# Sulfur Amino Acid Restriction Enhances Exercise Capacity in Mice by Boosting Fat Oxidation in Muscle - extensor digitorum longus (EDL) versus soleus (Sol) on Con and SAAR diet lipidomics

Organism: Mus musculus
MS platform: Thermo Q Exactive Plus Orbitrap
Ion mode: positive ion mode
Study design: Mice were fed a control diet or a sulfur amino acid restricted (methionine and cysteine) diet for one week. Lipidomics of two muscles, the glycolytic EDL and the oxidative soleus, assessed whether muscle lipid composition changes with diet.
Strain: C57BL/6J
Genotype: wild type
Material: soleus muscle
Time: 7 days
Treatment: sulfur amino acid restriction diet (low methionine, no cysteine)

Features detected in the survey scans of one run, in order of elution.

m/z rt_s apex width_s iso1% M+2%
439.377 525 2.5e6 13 31 -
510.355 525 2.3e6 10 25 -
456.404 525 1.6e6 15 28 -
341.266 525 1.3e6 8 16 23
538.483 525 8.2e5 17 - -
650.438 525 7.5e5 14 38 -
461.360 525 7.0e5 14 27 -
884.527 525 5.2e5 57 - -
478.389 525 4.7e5 17 - -
336.310 525 4.4e5 10 - -
587.232 525 4.2e5 10 - -
556.457 525 3.7e5 112 - -
319.284 527 2.3e6 10 18 -
672.525 527 8.1e5 14 37 -
952.502 527 6.4e5 28 56 -
352.261 527 6.1e5 13 - -
285.161 527 4.9e5 8 - -
254.256 527 3.8e5 28 - -
393.372 528 1.3e6 10 25 -
450.355 528 9.6e5 10 - -
395.351 528 8.3e5 24 - -
375.361 528 7.0e5 10 - -
293.208 528 6.3e5 8 - -
623.452 528 5.2e5 8 - -
357.216 528 4.1e5 11 - -
352.320 530 2.1e6 25 21 -
334.237 530 1.9e6 10 21 -
333.299 530 1.2e6 25 18 -
355.281 530 7.9e5 21 - -
672.422 530 6.8e5 10 36 -
962.560 530 6.4e5 35 52 -
526.446 530 6.1e5 32 - -
886.544 530 5.5e5 71 55 -
433.365 530 5.0e5 11 - -
350.326 530 4.9e5 24 - -
443.334 530 3.9e5 13 - -
726.418 530 3.9e5 11 - -
281.226 530 3.7e5 11 - -
868.532 530 3.7e5 80 - -
350.198 531 3.0e6 11 - -
438.378 531 2.2e6 13 - -
631.469 531 1.2e6 7 48 -
384.383 531 9.1e5 11 - -
293.174 531 7.8e5 13 - -
388.105 531 5.5e5 10 - -
732.444 531 3.8e5 14 - -
377.232 532 5.2e5 10 - -
920.513 532 4.8e5 51 - -
276.172 532 4.6e5 10 - -
686.438 532 4.1e5 15 - -
323.175 534 3.3e6 10 22 -
322.167 534 2.0e6 8 15 -
438.297 534 2.0e6 8 22 -
409.367 534 1.6e6 27 29 -
628.499 534 1.0e6 14 36 -
664.418 534 9.5e5 11 44 -
391.356 534 6.7e5 13 30 -
680.413 534 5.2e5 10 38 -
447.383 534 4.0e5 11 - -
385.378 534 3.7e5 8 - -
579.426 534 3.5e5 10 - -
337.252 535 1.1e6 10 - -
297.239 535 9.1e5 7 - -
333.278 535 7.5e5 24 23 -
407.351 535 7.2e5 41 - -
431.349 535 3.8e5 25 - -
463.414 535 3.7e5 14 - -
372.289 535 3.5e5 17 - -
355.263 537 9.7e5 66 20 -
704.449 537 7.2e5 11 45 -
337.191 537 7.2e5 8 - -
275.258 537 3.5e5 7 - -
375.289 537 3.5e5 139 - -
946.565 537 3.4e5 51 57 -
624.387 538 5.9e5 10 36 -
285.242 538 4.1e5 24 - -
323.294 539 3.1e6 11 22 -
584.473 539 1.4e6 14 30 -
313.215 539 1.3e6 17 21 -
340.393 539 6.2e5 11 - -
311.200 539 6.0e5 10 - -
696.444 539 6.0e5 8 - -
251.179 539 5.5e5 14 - -
265.195 539 5.5e5 10 - -
512.467 539 3.7e5 55 - -
251.046 541 1.5e6 8 - -
394.352 541 1.3e6 13 11 -
315.232 541 7.0e5 27 24 -
337.309 541 7.0e5 31 - -
377.325 541 6.5e5 13 - -
399.307 541 3.6e5 11 - -
442.388 542 2.5e6 24 - -
704.436 542 1.6e6 8 43 -
690.457 542 1.1e6 11 46 -
259.169 542 8.8e5 11 - -
297.278 542 8.2e5 50 - -
338.268 542 6.6e5 10 - -
298.274 542 5.8e5 8 - -
343.224 542 5.1e5 11 29 -
709.392 542 4.4e5 8 - -
